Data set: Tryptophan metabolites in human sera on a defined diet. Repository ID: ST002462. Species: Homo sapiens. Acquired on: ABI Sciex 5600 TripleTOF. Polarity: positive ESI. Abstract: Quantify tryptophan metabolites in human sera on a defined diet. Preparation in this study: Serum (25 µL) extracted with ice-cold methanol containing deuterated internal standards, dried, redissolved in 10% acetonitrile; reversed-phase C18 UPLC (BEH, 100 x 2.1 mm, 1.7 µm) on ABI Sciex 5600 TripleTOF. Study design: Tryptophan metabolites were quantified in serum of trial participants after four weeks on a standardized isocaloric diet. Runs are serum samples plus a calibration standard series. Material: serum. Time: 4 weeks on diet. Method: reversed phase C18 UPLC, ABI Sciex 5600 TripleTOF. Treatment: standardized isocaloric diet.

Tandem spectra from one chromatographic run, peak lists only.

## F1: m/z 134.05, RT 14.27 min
64.89  100
57.91  15

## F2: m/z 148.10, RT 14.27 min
148.04  100
77.00  72

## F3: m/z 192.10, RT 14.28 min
91.01  100
67.02  17

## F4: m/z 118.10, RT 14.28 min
58.04  100
59.90  66
72.04  42
118.06  31
74.06  18
57.91  16
118.03  15
118.03  8

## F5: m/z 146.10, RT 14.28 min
100.91  100
59.90  72
60.91  31
118.01  29
87.90  25

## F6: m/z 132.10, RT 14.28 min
62.90  100
59.90  11

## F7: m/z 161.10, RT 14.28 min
50.99  100
91.01  67
57.90  46
114.99  43
146.02  24

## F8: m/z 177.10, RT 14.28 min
148.95  100
77.00  54
91.01  46
120.97  45
103.00  42
55.91  41
94.85  27
79.02  12
65.00  11

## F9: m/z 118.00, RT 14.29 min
58.04  100
59.90  63
118.07  42
118.03  27
72.90  9

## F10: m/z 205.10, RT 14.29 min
148.95  100
67.02  75
57.04  41

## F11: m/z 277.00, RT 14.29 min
277.05  100
235.07  59
277.10  32
91.01  25
165.00  22
121.00  19
107.03  18
276.91  14
57.04  13
147.01  10
81.03  8
277.13  7
141.00  5

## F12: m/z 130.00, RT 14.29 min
56.02  100
84.00  94
60.90  18
